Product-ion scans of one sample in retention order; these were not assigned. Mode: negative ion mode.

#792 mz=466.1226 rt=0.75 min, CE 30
124.0071:100

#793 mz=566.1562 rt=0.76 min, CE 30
61.9882:100

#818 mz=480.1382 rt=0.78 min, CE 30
124.0071:100

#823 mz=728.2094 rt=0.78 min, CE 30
124.0075:95 166.0176:48 179.0568:59 221.9502:78 223.0464:36 223.9476:100 223.9747:33 224.0226:35 383.1216:39 395.6908:32 603.1713:39

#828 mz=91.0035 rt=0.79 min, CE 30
44.9981:100

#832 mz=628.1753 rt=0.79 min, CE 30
124.0070:100

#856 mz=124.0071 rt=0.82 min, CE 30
79.9573:7 124.0071:100

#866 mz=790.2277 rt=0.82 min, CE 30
124.0070:100

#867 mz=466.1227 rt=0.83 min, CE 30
124.0071:100

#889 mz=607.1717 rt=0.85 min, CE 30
89.0242:3 102.9566:45 103.0035:100 179.0562:5 503.1614:9 561.1210:2

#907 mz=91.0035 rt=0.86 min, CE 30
44.9981:100

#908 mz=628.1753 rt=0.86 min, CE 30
124.0071:100

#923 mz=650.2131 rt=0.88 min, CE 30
74.0246:3 102.0560:3 116.0354:4 128.0358:6 145.0618:5 146.0456:100

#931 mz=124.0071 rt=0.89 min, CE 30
79.9572:7 124.0070:100

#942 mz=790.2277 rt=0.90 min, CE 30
124.0070:100

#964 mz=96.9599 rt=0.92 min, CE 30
78.9590:7 96.9600:100

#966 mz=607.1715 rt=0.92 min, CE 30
102.9568:3 103.0034:100

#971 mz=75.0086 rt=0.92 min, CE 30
47.0138:1 72.9930:1 75.0086:100

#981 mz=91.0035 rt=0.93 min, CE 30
44.9981:100

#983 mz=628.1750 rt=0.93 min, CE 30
124.0071:100

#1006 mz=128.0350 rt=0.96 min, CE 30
84.0454:1 128.0349:100

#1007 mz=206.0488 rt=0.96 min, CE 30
62.9909:47 72.0092:4 80.9650:10 84.0453:7 98.0246:29 98.0609:100 115.0273:89 134.0281:4 142.0506:74 161.0454:5 162.0579:5 164.0383:68 191.0253:51 206.0490:93

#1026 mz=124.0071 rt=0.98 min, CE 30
79.9572:7 124.0070:100

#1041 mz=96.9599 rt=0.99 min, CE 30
78.9588:2 96.9598:100

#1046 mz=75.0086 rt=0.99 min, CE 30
72.9930:1 75.0086:100

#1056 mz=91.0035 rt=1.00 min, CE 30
44.9981:100

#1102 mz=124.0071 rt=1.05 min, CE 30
79.9572:7 124.0071:100

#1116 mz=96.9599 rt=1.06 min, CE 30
78.9589:1 96.9599:100

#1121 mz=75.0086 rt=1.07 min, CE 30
72.9930:1 75.0086:100

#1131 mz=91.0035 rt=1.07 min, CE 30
44.9981:100

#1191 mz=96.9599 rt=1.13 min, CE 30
78.9589:1 96.9599:100

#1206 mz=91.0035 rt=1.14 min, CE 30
44.9981:100

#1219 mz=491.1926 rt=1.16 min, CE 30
89.0245:4 96.9602:7 146.0449:4 185.0142:8 187.0294:17 231.0194:100 270.1026:6 288.1192:20 289.1047:19 314.0927:12 316.1086:96 331.1263:4 433.2657:19 433.3309:4

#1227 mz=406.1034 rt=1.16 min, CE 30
61.9883:4 145.9304:16 185.0144:9 187.0296:23 231.0193:100 286.1406:5 314.0945:4 401.7318:4

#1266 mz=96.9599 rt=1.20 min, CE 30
78.9589:1 96.9599:100

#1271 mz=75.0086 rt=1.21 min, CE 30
72.9930:2 75.0086:100

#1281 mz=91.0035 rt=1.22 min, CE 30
44.9981:100

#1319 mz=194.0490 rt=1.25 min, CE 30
44.9982:2 75.0087:2 76.9330:1 79.9573:2 80.9649:3 96.9599:3 106.9810:3 169.8907:1 194.0488:100

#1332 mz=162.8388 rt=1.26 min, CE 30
57.9511:1 59.0138:1 73.0292:1 74.0327:1 78.9776:1 85.0295:1 91.0550:2 95.9727:1 119.0498:1 162.8387:100

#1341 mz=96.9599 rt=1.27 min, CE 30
78.9589:1 96.9599:100

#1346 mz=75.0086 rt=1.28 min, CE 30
72.9930:1 75.0086:100

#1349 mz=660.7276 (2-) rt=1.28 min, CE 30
289.1049:100 297.6516:38 310.5154:30 394.0599:32 612.5148:32

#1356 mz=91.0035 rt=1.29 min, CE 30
44.9981:100

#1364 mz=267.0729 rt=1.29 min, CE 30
61.9886:8 73.0407:20 85.0276:7 151.0258:100 177.0413:14 180.0665:22 193.0977:45 195.1976:7 220.9840:16 221.9803:24 234.8314:8 237.0872:73 267.0703:99

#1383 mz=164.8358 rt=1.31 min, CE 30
44.9982:2 78.9860:10 79.9572:4 80.9650:24 93.0340:2 96.9598:4 147.0449:8 164.8357:100

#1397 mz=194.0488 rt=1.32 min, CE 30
80.9652:2 96.9597:4 106.9803:3 150.9002:2 158.8461:2 194.0488:100

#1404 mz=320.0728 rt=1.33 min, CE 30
61.9883:100 98.9730:4 148.0438:5 194.0488:5 274.0395:6 285.0550:75 302.0829:10

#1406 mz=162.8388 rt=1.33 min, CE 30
59.0137:1 73.0295:1 79.9574:1 91.0553:1 119.0502:1 162.8386:100

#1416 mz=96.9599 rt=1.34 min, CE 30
78.9589:1 96.9599:100

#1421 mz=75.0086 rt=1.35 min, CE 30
72.9930:1 75.0086:100

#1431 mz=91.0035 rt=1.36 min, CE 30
44.9981:100

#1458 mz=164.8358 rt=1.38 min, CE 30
78.9859:6 79.9570:4 80.9651:10 93.0346:5 96.9599:3 147.0449:7 164.8358:100

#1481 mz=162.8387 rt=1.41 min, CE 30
59.0137:1 73.0295:1 91.0552:1 119.0503:1 162.8386:100

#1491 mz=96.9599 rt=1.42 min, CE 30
78.9590:2 96.9598:100

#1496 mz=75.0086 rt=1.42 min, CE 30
72.9930:2 75.0086:100

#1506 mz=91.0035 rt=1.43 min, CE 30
44.9981:100

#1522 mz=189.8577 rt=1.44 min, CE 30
61.9883:9 102.9486:16 143.8649:100 146.9382:4 161.8758:9 189.8580:14

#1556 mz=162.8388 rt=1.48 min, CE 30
44.9982:1 59.0137:1 73.0295:1 74.0327:1 91.0552:1 119.0501:1 162.8386:100

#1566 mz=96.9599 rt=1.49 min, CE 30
78.9590:2 96.9599:100

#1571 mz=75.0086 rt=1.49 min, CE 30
72.9930:1 75.0086:100

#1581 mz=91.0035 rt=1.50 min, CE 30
44.9981:100

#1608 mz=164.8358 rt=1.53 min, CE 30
79.9572:2 80.9649:2 93.0343:3 96.9601:3 121.0297:2 147.0444:8 164.8358:100

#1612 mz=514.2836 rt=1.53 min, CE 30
105.9870:2 299.0331:4 407.9760:2 494.4217:2 514.2834:100

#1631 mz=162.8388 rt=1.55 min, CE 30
44.9982:1 59.0138:1 73.0293:1 74.0326:1 91.0552:1 119.0497:1 162.8387:100

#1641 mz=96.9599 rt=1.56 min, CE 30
78.9589:2 96.9599:100

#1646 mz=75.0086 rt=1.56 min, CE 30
72.9930:1 75.0086:100

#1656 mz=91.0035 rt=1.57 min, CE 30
44.9981:100

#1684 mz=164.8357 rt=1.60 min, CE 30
44.9911:1 45.9471:1 63.9075:1 79.9574:2 120.0452:2 147.0443:8 164.8358:100

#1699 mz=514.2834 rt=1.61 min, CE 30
57.1435:5 74.7136:2 82.2402:2 82.4231:2 216.0981:3 514.2830:100

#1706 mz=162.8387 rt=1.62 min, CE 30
44.9980:1 59.0137:1 73.0294:1 91.0189:1 91.0554:1 119.0503:1 134.0246:1 162.8387:100

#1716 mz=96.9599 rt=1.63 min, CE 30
78.9589:3 96.9599:100

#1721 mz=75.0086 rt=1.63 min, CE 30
72.9931:2 75.0086:100

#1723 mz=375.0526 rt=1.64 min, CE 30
96.9599:100 128.0345:8 321.9119:5 329.0097:11 366.9279:5

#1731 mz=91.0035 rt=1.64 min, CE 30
44.9981:100

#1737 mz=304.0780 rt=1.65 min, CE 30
61.9882:100 214.0175:2

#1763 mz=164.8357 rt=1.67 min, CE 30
43.0127:1 64.0654:1 79.9571:2 96.9598:3 147.0446:7 164.8358:100

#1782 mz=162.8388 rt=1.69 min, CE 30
44.9980:1 59.0138:1 91.0187:1 91.0552:1 119.0499:1 134.0247:1 162.8388:100

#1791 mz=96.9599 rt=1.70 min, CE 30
78.9589:3 96.9599:100

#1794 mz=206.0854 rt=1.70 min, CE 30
73.0297:5 118.9926:3 119.0534:100 125.8730:63 160.8411:14 161.0456:10 161.8494:20 162.9829:10 206.0839:5

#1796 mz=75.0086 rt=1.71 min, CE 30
72.9930:1 75.0086:100

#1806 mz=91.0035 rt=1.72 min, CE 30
44.9981:100

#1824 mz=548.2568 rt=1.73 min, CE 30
125.0692:5 187.1094:8 223.1089:7 267.0981:37 284.1249:23 301.1519:16 311.1221:5 328.1536:6 367.1607:13 384.1874:100 428.2146:51 439.1922:5 504.2301:19 548.2567:35

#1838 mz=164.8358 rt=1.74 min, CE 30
72.0091:29 91.0553:3 96.9600:3 103.0551:4 147.0449:100 148.0484:13 164.8358:70

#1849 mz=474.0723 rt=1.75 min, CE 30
145.9308:10 218.9984:37 221.0144:44 251.9160:5 265.0038:100 265.0408:7 266.0028:5 273.8254:5 338.0708:9

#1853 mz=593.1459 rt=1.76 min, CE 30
141.8358:4 170.0386:4 218.9994:23 221.0143:25 265.0038:88 265.0369:7 323.0605:6 338.0720:9 367.0494:12 382.0609:9 384.0760:100

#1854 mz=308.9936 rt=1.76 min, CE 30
59.0137:3 89.0245:4 101.9408:29 119.0348:4 127.9438:3 145.9305:32 171.9334:12 193.0977:3 219.0112:4 219.9780:3 220.0063:100 238.0165:13 263.9960:35 282.0068:25

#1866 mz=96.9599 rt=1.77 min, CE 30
78.9589:4 96.9599:100

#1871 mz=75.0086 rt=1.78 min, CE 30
72.9930:2 75.0086:100

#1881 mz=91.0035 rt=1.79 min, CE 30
44.9981:100

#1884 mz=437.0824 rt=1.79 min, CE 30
62.9489:3 67.0220:3 142.9471:4 244.0083:25 262.0194:40 271.0380:6 272.0039:15 272.0376:4 290.0132:20 300.0229:4 374.0501:12 391.0767:100 391.2804:8 392.0693:8

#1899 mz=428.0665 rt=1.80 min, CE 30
164.0717:12 218.9981:100 220.0063:67 221.0139:50 237.0089:13 263.9965:18 265.0034:52 282.0074:12 291.0066:75 309.0169:58 310.1034:9 383.0684:30 384.1504:16 401.0792:48

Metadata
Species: Mus musculus
Instrument: Thermo Orbitrap Exploris 120
Strain: C57BL/6J
Time: 8 weeks
Dose: 24 mg/kg
Treatment: sodium fluoride (gavage)
Material: ileal contents
Extract: 80% methanol-water
Study: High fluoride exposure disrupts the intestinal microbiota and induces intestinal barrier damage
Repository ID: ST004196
